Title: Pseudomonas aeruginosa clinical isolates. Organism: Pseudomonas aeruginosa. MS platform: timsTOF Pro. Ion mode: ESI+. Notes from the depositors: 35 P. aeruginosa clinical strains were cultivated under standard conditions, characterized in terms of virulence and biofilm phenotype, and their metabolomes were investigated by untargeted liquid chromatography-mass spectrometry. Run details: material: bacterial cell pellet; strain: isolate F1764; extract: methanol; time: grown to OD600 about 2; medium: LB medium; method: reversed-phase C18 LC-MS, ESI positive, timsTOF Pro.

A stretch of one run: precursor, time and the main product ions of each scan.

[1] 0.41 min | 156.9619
60.9861:138; 61.0101:71; 63.0028:101; 63.9980:69; 68.9812:32; 72.9859:999; 78.9971:91; 79.0206:990; 88.9850:84; 88.9928:309; 95.9529:80; 100.9926:54; 105.0439:30; 106.9620:153; 106.9913:142; 108.0708:50; 116.9768:887; 116.9885:114; 134.9874:52; 138.9506:93; 156.9629:60

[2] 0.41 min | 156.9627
63.9971:281; 70.9407:50; 72.9864:661; 79.0203:399; 88.9534:42; 88.9824:80; 88.9933:123; 89.9696:87; 96.9899:120; 106.9938:220; 108.0530:120; 110.0095:52; 111.9697:71; 116.9772:999; 117.0579:116; 120.9380:125; 128.0515:76; 130.0650:80; 138.9535:78; 138.9632:144; 148.9491:109

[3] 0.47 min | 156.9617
60.9732:39; 60.9856:41; 61.0095:22; 63.0017:68; 63.9956:26; 72.9862:427; 75.0036:25; 79.0210:164; 80.0198:35; 88.9834:24; 88.9942:60; 96.9857:28; 97.0640:30; 97.9619:39; 98.0611:22; 99.9552:18; 106.9913:245; 110.0049:21; 111.0449:43; 115.9695:21; 116.9766:999; 117.0590:29; 120.9532:17; 122.9374:22; 130.0662:59; 132.9991:30; 138.9517:23; 156.9601:43

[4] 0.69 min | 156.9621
60.9858:406; 63.0023:166; 63.9966:361; 67.9734:175; 70.9410:82; 72.9860:480; 72.9992:87; 77.0370:152; 78.0331:116; 78.9862:71; 78.9964:237; 79.0206:536; 81.9775:130; 88.9825:215; 88.9920:257; 90.9979:116; 98.9757:135; 106.9929:531; 114.0124:68; 115.9696:79; 116.9764:999; 116.9985:79; 118.8456:48; 120.9418:93; 130.0624:79; 140.9873:99

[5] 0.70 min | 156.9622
55.0528:123; 60.9723:76; 60.9845:99; 63.0013:68; 63.0063:97; 72.0849:65; 72.9856:701; 78.9820:97; 78.9966:128; 79.0206:547; 88.9514:105; 88.9808:220; 88.9925:217; 97.0645:76; 97.0999:60; 106.9916:214; 110.0086:180; 116.9764:999; 117.0220:152; 120.9399:180; 130.0644:102; 138.9085:47; 138.9541:285; 139.9703:42; 156.9615:86

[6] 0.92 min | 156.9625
60.9861:52; 63.0021:87; 63.9971:28; 67.0541:18; 67.9748:37; 69.0699:19; 72.9858:460; 78.9837:33; 78.9977:44; 79.0207:257; 83.0496:22; 88.9813:42; 88.9923:29; 95.0917:26; 100.0577:16; 106.9921:216; 108.9864:26; 110.0965:16; 114.0133:16; 115.9582:24; 116.9764:999; 120.9528:26; 130.0676:21; 138.9508:110; 138.9623:17; 139.9475:23; 139.9695:18; 156.9664:25

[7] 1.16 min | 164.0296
62.9814:999; 96.9235:233; 101.0748:44; 120.0043:233; 164.0284:133

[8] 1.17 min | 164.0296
61.0466:36; 62.9812:999; 74.0594:19; 96.9218:54; 97.0271:25; 106.9495:32; 120.0045:501; 121.0075:37; 124.0240:20; 147.1102:11; 164.0300:134

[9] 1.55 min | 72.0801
53.0380:140; 55.0535:247; 55.9642:82; 57.0567:999; 72.0808:425

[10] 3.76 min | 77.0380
49.9908:49; 50.0135:125; 51.0225:999; 54.0102:101; 65.0032:194; 73.0057:107; 77.0373:284

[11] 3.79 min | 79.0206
45.9753:71; 45.9859:54; 46.9942:401; 47.9665:60; 47.9940:30; 48.9734:176; 49.0068:67; 50.0153:140; 50.9699:50; 51.0212:98; 54.4967:55; 59.9654:24; 60.9734:53; 61.0119:77; 62.9893:112; 63.9619:42; 63.9973:999; 65.0008:75; 65.9938:163; 75.0240:35; 77.0372:120; 79.0192:26

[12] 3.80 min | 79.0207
46.9921:17; 47.9973:15; 48.9727:76; 51.0181:27; 51.0234:30; 52.0140:22; 53.0372:25; 60.9738:25; 61.0100:100; 63.9970:999; 77.0382:60; 79.0204:328

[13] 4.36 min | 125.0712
78.0334:68; 84.9588:999; 125.0705:113

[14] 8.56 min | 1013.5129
70.0647:88; 86.0961:19; 129.1019:12; 155.0812:13; 183.1499:14; 191.0434:11; 195.0740:11; 209.0541:14; 229.1550:12; 251.1368:29; 305.1213:40; 306.1051:319; 307.1100:44; 351.2016:13; 352.2053:11; 373.1831:111; 418.2050:19; 419.1895:230; 420.1941:32; 516.2960:10; 518.2572:999; 519.2606:236; 520.2623:50; 850.6653:10

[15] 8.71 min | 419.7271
70.0645:999; 71.0684:31; 86.0961:34; 116.0711:12; 120.0807:44; 127.0864:37; 133.0608:33; 138.1284:10; 155.0819:113; 156.0844:15; 183.1496:68; 184.1511:12; 213.0871:39; 217.1331:59; 230.1135:150; 231.1143:20; 240.1705:22; 245.1281:32; 252.1339:34; 337.2237:31; 399.2021:20

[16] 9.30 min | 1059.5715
70.0646:358; 120.0812:37; 127.0867:308; 128.0902:21; 155.0820:200; 156.0835:13; 183.1496:21; 217.1332:16; 229.1544:999; 230.1577:98; 231.1603:14; 274.1527:15; 284.1234:17; 284.1374:16; 302.1501:58; 376.2234:39; 377.2242:13; 399.2041:15; 530.2968:534; 531.3006:131; 532.3032:25; 843.4412:10; 844.4435:14

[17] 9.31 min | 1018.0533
70.0647:68; 120.0808:49; 127.0865:125; 155.0815:269; 183.1507:26; 217.1352:28; 226.1180:55; 229.1544:999; 230.1586:87; 274.1560:30; 284.1387:36; 302.1480:46; 308.1964:31; 340.1606:96; 341.1632:29; 376.2213:55; 399.2014:29; 425.2479:35; 453.2449:64; 530.2968:935; 531.2992:248; 532.3019:49; 537.3041:31; 620.3376:31; 638.3480:63; 852.4724:155; 853.4755:76; 978.5497:27

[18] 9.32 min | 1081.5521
70.0641:58; 127.0867:34; 136.0751:12; 149.0693:25; 150.0769:12; 155.0813:28; 177.0633:13; 183.1485:12; 188.0683:41; 195.0736:81; 196.0797:19; 229.1554:37; 251.1368:26; 296.1374:189; 297.1404:23; 306.1421:25; 324.1326:31; 342.1415:186; 343.1449:34; 438.2113:77; 439.1945:357; 440.1984:93; 441.1999:12; 530.2961:40; 531.3031:16; 552.2779:999; 553.2807:301; 554.2889:45

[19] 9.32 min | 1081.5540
70.0644:40; 86.0960:11; 127.0862:16; 149.0679:16; 150.0717:10; 155.0795:17; 188.0674:19; 195.0730:21; 229.1560:45; 230.1582:11; 280.1418:11; 290.1096:17; 296.1355:94; 297.1410:29; 342.1421:142; 343.1447:21; 411.2057:12; 438.2090:30; 439.1947:258; 440.1970:69; 506.2744:17; 530.2941:36; 552.2780:999; 553.2814:265; 554.2842:53

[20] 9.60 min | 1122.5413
70.0647:121; 257.1263:41; 347.2039:42; 357.1863:43; 359.2038:208; 360.2091:62; 373.2195:46; 393.1902:53; 405.2104:62; 501.2454:255; 502.2520:105; 525.2723:47; 527.2940:186; 528.2947:60; 572.3135:47; 598.2965:80; 603.3259:163; 655.3188:193; 656.3220:105; 771.4093:84; 798.3717:42; 865.4476:312; 866.4515:135; 911.4697:42; 1033.5291:70; 1034.5381:57; 1105.5111:52; 1122.5427:999

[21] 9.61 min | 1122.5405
70.0650:110; 155.0828:68; 239.1154:55; 257.1273:44; 359.2050:222; 360.2083:62; 405.2094:82; 501.2467:299; 501.2759:87; 502.2513:92; 503.2616:45; 525.2758:49; 527.2943:206; 528.2958:61; 570.3026:49; 598.2981:102; 601.3081:77; 603.3233:171; 604.3279:58; 655.3182:226; 656.3222:100; 743.3759:47; 771.4098:84; 865.4478:287; 866.4512:214; 867.4437:51; 1033.5314:62; 1122.5431:999

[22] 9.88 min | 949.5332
70.0637:159; 86.0977:37; 87.0553:51; 197.1306:59; 213.1232:999; 214.1256:88; 215.1425:44; 226.1184:158; 296.1940:55; 312.1924:40; 340.1609:89; 365.1698:40; 409.2447:63; 425.2495:54; 440.2503:54; 527.2817:40; 610.3520:48; 638.3405:40; 639.3463:59; 653.3591:165; 654.3616:38; 793.4346:38; 830.4076:42; 834.4691:40; 842.9747:60; 843.4778:54; 843.9710:39; 949.5407:66

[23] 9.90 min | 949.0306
70.0645:255; 116.0738:37; 169.0950:27; 170.1351:31; 197.1300:36; 213.1237:999; 214.1261:78; 215.1287:31; 226.1190:48; 244.1291:25; 312.1661:26; 340.1597:115; 395.2612:24; 425.2492:27; 453.2430:41; 486.2693:29; 638.3529:37; 653.3558:92; 654.3734:40; 793.9463:31; 834.4642:33; 842.9783:48; 843.4744:80; 902.7941:25; 933.5269:36; 934.5247:35; 947.4094:29; 949.0394:26

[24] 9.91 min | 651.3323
70.0644:971; 71.0670:30; 72.0814:28; 86.0953:81; 110.0246:22; 116.0705:49; 120.0824:24; 125.0708:33; 127.0857:22; 150.0614:24; 153.0661:22; 167.0816:63; 183.1501:27; 184.1064:63; 212.1029:526; 213.1071:28; 213.1609:23; 229.1548:999; 230.1591:113; 231.1574:22; 244.1278:28; 245.1347:25; 309.1469:69; 343.1961:32; 423.2229:45; 440.2503:135; 441.2562:44; 634.3052:31

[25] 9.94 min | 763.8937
70.0647:634; 71.0704:50; 86.0977:69; 87.1001:45; 116.0711:45; 123.0555:41; 127.0858:64; 130.0511:82; 136.0741:52; 147.0770:188; 155.0825:238; 167.0827:47; 169.1315:76; 183.1502:111; 185.0938:42; 217.1342:97; 230.1150:58; 244.1294:999; 245.1272:82; 300.1261:64; 337.2205:102; 367.1909:45; 507.2614:115; 534.2245:55; 656.3219:95; 657.3300:64; 743.3757:45; 762.3592:45

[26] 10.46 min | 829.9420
70.0656:361; 72.0808:285; 110.0722:141; 129.1014:271; 136.0766:415; 141.0654:138; 155.0800:195; 183.1471:133; 197.1270:172; 217.1315:217; 226.1159:181; 229.1552:130; 230.1160:138; 240.1698:166; 245.1128:172; 245.1320:147; 252.1340:234; 261.1301:141; 263.1387:133; 431.7158:130; 435.2386:178; 454.2166:127; 698.8762:279; 699.3847:135; 762.3386:248; 785.7415:138; 805.8931:130; 829.9413:999

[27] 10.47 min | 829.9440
70.0636:158; 71.0675:112; 72.0799:135; 86.0956:319; 98.0583:105; 120.0790:167; 136.0759:126; 156.0829:135; 183.1502:160; 207.0791:101; 212.1021:124; 215.1372:160; 229.1526:101; 244.1290:131; 245.1141:147; 255.1665:105; 263.1392:140; 303.1745:103; 349.1509:105; 465.2426:112; 594.3244:131; 650.8857:101; 699.3788:124; 699.8890:115; 772.4059:142; 785.2597:101; 804.3849:121; 829.9408:999

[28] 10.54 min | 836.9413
70.0648:303; 74.0591:223; 102.0728:87; 110.0727:106; 119.0837:83; 169.1354:131; 178.0543:77; 197.1335:75; 199.1061:77; 229.1159:146; 230.1127:269; 244.1243:78; 262.1048:70; 298.1784:88; 323.1769:71; 331.1580:194; 344.1801:182; 608.3452:87; 665.3638:78; 687.2437:78; 722.8928:146; 725.4163:117; 738.3899:75; 798.7630:75; 827.9458:92; 828.4232:102; 835.3051:71; 836.9436:999

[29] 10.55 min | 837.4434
70.0645:411; 74.0587:123; 84.0455:92; 119.0835:294; 169.1328:177; 172.0815:92; 186.0945:87; 197.1279:267; 215.1384:130; 230.1160:303; 231.0979:97; 245.1119:106; 266.1132:144; 296.1973:87; 326.2099:92; 331.1591:258; 339.1656:94; 343.1848:105; 344.1793:206; 397.2437:92; 631.8389:90; 671.8671:106; 722.9069:96; 725.4189:179; 787.8920:97; 827.9482:87; 828.4333:263; 837.4446:999

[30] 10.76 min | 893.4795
70.0644:271; 86.0957:164; 101.0706:248; 129.1060:110; 148.0591:110; 169.1321:104; 197.1271:138; 199.1063:121; 213.0840:121; 214.1563:124; 215.1413:107; 229.1196:147; 245.1260:135; 268.2016:110; 271.1814:116; 326.1670:116; 344.1844:158; 356.2218:116; 444.2388:133; 593.2390:107; 663.8198:130; 777.8809:107; 780.4169:158; 792.2622:181; 839.5020:113; 883.4894:119; 887.5882:113; 893.4807:999

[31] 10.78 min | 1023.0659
70.0647:191; 145.0498:62; 197.1344:81; 228.1360:75; 231.1115:64; 263.1408:313; 327.1808:61; 340.1580:65; 341.1618:62; 360.1923:999; 361.1944:154; 453.2455:143; 537.2958:125; 626.3491:62; 638.3480:72; 639.3510:73; 653.3562:265; 654.3572:82; 655.3602:103; 692.3141:72; 809.9583:61; 834.4601:79; 843.4670:92; 855.4843:104; 895.1390:61; 934.5244:79; 981.8165:64; 1023.0607:90

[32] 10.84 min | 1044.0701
70.0637:311; 72.0807:102; 181.0985:101; 195.1128:99; 209.0914:192; 212.1381:94; 217.1340:113; 228.1325:97; 245.1137:999; 246.1208:122; 331.1612:102; 342.1794:130; 365.2180:116; 456.2641:102; 486.2728:190; 537.2999:116; 555.3267:190; 583.3196:289; 584.3219:101; 638.3484:283; 827.4213:506; 828.4263:267; 834.4650:93; 865.4729:97; 921.5186:105; 933.5230:102; 1033.5947:94; 1044.0653:399

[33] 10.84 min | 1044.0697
70.0646:213; 101.0729:90; 148.0586:93; 195.1121:81; 200.1392:69; 244.1302:68; 245.1130:999; 246.1152:88; 325.1812:90; 342.1817:68; 358.2110:73; 427.2673:85; 455.2659:91; 537.3015:110; 541.2973:78; 583.3208:193; 620.3366:78; 638.3453:144; 827.4207:491; 828.4247:290; 830.4288:75; 921.5164:96; 922.0196:83; 933.5300:77; 1032.5914:80; 1033.5963:71; 1042.5354:84; 1044.0730:690

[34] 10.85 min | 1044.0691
70.0641:122; 86.0944:31; 120.0828:51; 200.1387:41; 208.1073:31; 228.1319:39; 245.1130:999; 246.1154:67; 308.1956:63; 314.1851:33; 342.1776:39; 355.1594:50; 373.1692:67; 455.2661:48; 456.2731:37; 472.2923:37; 583.3212:142; 638.3475:76; 827.4199:313; 828.4229:183; 829.4290:87; 835.4662:40; 922.0209:44; 922.5226:55; 933.5269:77; 1032.5852:78; 1033.6038:34; 1044.0708:832

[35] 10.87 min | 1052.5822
70.0646:197; 72.0798:180; 195.1113:117; 197.1270:93; 200.1408:245; 217.1326:97; 228.1353:100; 245.1121:999; 246.1177:138; 355.1611:93; 391.2394:88; 427.2706:105; 455.2642:109; 472.2917:88; 486.2701:94; 527.7964:104; 583.3254:180; 584.3312:93; 638.3506:111; 818.9460:152; 827.4193:342; 828.4212:125; 865.4678:87; 941.4975:163; 1043.5710:409; 1044.0724:440; 1044.5756:314; 1045.0697:115

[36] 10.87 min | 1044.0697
70.0646:148; 101.0708:49; 120.0822:58; 200.1412:95; 228.1354:44; 245.1135:999; 246.1170:63; 308.1943:81; 325.1862:54; 342.1805:59; 373.1716:53; 427.2695:54; 455.2672:49; 472.2896:59; 537.3049:45; 555.3257:44; 583.3217:171; 620.3396:45; 638.3508:87; 827.4216:424; 828.4261:193; 829.4285:51; 834.4652:46; 921.5176:43; 922.0201:38; 933.5268:65; 1032.5957:54; 1044.0691:917

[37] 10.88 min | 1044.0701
70.0643:107; 86.0963:41; 181.0993:33; 200.1388:63; 209.0922:34; 245.1136:999; 246.1161:115; 342.1827:49; 355.1598:65; 373.1735:62; 455.2638:110; 472.2895:36; 583.3224:177; 584.3251:54; 610.3508:38; 638.3507:107; 827.4223:366; 828.4241:175; 834.4645:49; 921.5161:111; 922.0234:59; 922.5225:34; 926.4891:48; 933.5302:49; 934.5289:33; 1032.5905:69; 1033.5956:62; 1044.0688:958

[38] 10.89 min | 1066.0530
185.0921:76; 229.1544:60; 230.1546:50; 338.2299:47; 428.2287:53; 522.0468:50; 542.8324:54; 564.2564:46; 621.3426:46; 654.3171:51; 720.8187:56; 745.1721:53; 750.9070:48; 790.8419:62; 830.2303:62; 844.3611:65; 949.9772:48; 951.9824:75; 964.3875:48; 991.6368:82; 1021.5218:50; 1043.5414:101; 1043.5724:69; 1043.9590:57; 1044.5537:69; 1048.5206:71; 1057.5370:53; 1066.0548:999

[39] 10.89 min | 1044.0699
70.0650:93; 148.0614:44; 200.1388:70; 209.0925:46; 228.1337:56; 245.1132:999; 246.1165:140; 308.1972:52; 342.1814:87; 355.1633:43; 373.1708:45; 409.2458:48; 455.2646:87; 555.3254:56; 583.3232:215; 584.3259:55; 638.3508:91; 639.3533:42; 827.4207:399; 828.4256:179; 829.4324:55; 921.5255:55; 922.0189:49; 922.5257:60; 933.5285:45; 1032.5929:83; 1033.5984:50; 1044.0673:940

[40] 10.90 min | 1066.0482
195.1104:42; 215.1413:58; 217.2196:54; 295.1086:42; 337.0684:50; 391.2280:46; 529.3115:50; 750.5405:45; 759.3867:49; 764.8839:45; 829.2907:56; 850.4010:45; 871.6678:51; 886.9244:45; 888.4800:52; 951.9923:85; 952.4985:44; 992.5402:45; 995.7216:58; 1001.5380:51; 1009.0085:51; 1043.5323:75; 1044.0762:46; 1057.0374:73; 1057.5325:88; 1057.7358:47; 1064.5441:139; 1066.0500:999

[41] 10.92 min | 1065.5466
55.0546:92; 70.0656:80; 86.0967:158; 98.9245:68; 102.0557:78; 123.0606:70; 208.1103:127; 213.1236:84; 244.1241:84; 245.1153:90; 556.1973:84; 608.2815:80; 716.0211:72; 801.3645:92; 849.4135:106; 953.4834:80; 979.0333:86; 998.4824:86; 1027.0458:88; 1043.5557:74; 1044.0448:98; 1044.5317:98; 1053.6377:76; 1055.1342:76; 1056.0581:86; 1056.5664:106; 1056.7363:78; 1065.5463:999

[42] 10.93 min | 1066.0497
138.0549:76; 152.0654:54; 183.1560:52; 245.1131:143; 308.1948:55; 365.2215:55; 399.2029:64; 408.1961:52; 498.0193:51; 704.3924:55; 748.8810:52; 929.9967:82; 949.7254:60; 952.9816:55; 979.5202:57; 989.3192:64; 1001.0271:79; 1002.5329:92; 1012.0079:52; 1013.5197:51; 1020.4902:63; 1021.8092:63; 1044.0569:57; 1056.5565:73; 1059.2158:60; 1064.4653:54; 1064.5264:61; 1066.0492:999

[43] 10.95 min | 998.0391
70.0641:103; 72.0792:46; 86.0956:103; 194.0941:51; 212.1019:51; 217.1342:48; 244.1231:42; 245.1129:99; 246.1151:83; 308.1972:50; 320.1951:46; 565.8265:44; 754.4445:50; 765.7864:42; 818.9539:48; 819.4413:60; 836.8735:49; 849.4051:73; 931.9894:45; 941.0104:45; 941.5007:58; 948.4644:45; 987.5430:65; 988.0535:138; 988.6683:43; 989.0806:53; 996.5334:43; 998.0418:999

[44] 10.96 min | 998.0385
98.0608:70; 120.0798:47; 126.0546:110; 129.0664:98; 181.0971:109; 183.1502:228; 211.1447:56; 229.1540:84; 230.1125:115; 245.1154:204; 308.1970:92; 409.2498:78; 428.2112:67; 473.2973:49; 519.2861:58; 542.3016:48; 555.3373:53; 638.3510:53; 747.9337:53; 805.4498:74; 818.9470:54; 827.4199:49; 874.0950:72; 932.4911:48; 942.0034:51; 988.0538:142; 988.5523:54; 998.0397:999

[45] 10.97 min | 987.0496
70.0641:95; 86.0963:51; 120.0798:37; 126.0541:49; 148.0605:39; 211.1433:40; 245.1130:999; 246.1160:115; 308.1961:60; 342.1790:54; 373.1732:51; 455.2638:86; 472.2951:40; 486.2684:39; 537.3038:34; 583.3234:196; 584.3256:83; 638.3478:61; 650.3843:47; 751.4260:46; 800.4778:54; 827.4200:261; 828.4246:68; 864.4963:142; 865.0004:108; 865.4955:57; 866.0024:61; 987.0499:660

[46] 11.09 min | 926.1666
70.0640:53; 120.0800:159; 129.1040:62; 183.1543:54; 187.1104:40; 196.0703:37; 197.0657:51; 204.1341:45; 215.1060:40; 216.0980:49; 219.1512:66; 220.1501:43; 226.1197:65; 244.1267:67; 272.1240:70; 285.1232:38; 360.1893:48; 701.2831:41; 736.9430:41; 782.6667:42; 836.9603:38; 911.9234:42; 916.2307:43; 920.4953:59; 920.8033:43; 924.2593:45; 924.5192:57; 926.1661:999

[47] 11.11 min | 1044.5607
70.0638:373; 71.0675:233; 101.0694:238; 183.1487:254; 214.1628:274; 229.1201:207; 245.1125:999; 245.1287:445; 289.0904:248; 308.1979:217; 342.1824:311; 355.1650:347; 382.2318:192; 456.2620:347; 486.2460:233; 510.3052:243; 583.3256:502; 638.3499:455; 654.4087:197; 686.2211:192; 722.8392:186; 801.2311:192; 827.4246:647; 828.4285:352; 829.4216:212; 922.5175:409; 1019.9744:207; 1044.5693:797

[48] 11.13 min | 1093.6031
70.0640:133; 199.1084:68; 200.1389:67; 227.1053:69; 229.1191:202; 230.1133:72; 247.1276:83; 308.1964:97; 342.1791:79; 344.1823:659; 345.1816:86; 409.2448:125; 454.2268:89; 455.2685:69; 486.2724:108; 555.3327:66; 583.3236:242; 584.3218:257; 638.3550:93; 764.4295:67; 834.4711:80; 865.4729:126; 926.4866:440; 927.4893:258; 933.5276:193; 1032.5924:140; 1033.5989:88; 1093.6046:999

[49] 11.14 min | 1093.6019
70.0643:228; 195.1153:77; 199.1086:156; 200.1382:108; 227.1060:287; 228.1330:112; 229.1180:161; 247.1282:79; 326.1705:90; 342.1792:96; 344.1808:999; 454.2301:86; 455.2663:92; 555.3315:98; 583.3214:355; 584.3231:90; 621.3467:102; 638.3484:179; 639.3520:145; 834.4690:83; 926.4883:639; 927.4906:332; 928.4876:93; 933.5243:104; 934.5302:123; 1032.5918:112; 1033.6074:109; 1093.5992:460

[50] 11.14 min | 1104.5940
102.0522:53; 141.1042:51; 200.1407:176; 225.1251:49; 227.1032:70; 229.1165:87; 308.1954:108; 344.1783:274; 486.2765:47; 519.2932:73; 576.3220:49; 584.3253:84; 610.3550:51; 698.8793:85; 732.9099:49; 740.9208:56; 748.4003:51; 755.4236:64; 927.4871:51; 934.5328:47; 969.0307:48; 982.5185:51; 990.5310:80; 991.0327:202; 991.5328:85; 992.0314:59; 1094.6144:113; 1104.5905:999

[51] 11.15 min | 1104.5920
126.0550:52; 141.1053:55; 200.1396:183; 211.1428:68; 227.1012:121; 228.1363:90; 229.1190:103; 245.1125:65; 326.2018:46; 342.1871:68; 344.1819:142; 345.1867:91; 409.2408:92; 487.2729:48; 518.3080:47; 555.3348:48; 583.3185:46; 638.3437:61; 819.4559:83; 926.4818:49; 928.5073:61; 948.4655:60; 990.5333:157; 991.0346:157; 991.5403:123; 1094.6157:63; 1095.1111:65; 1104.5957:999
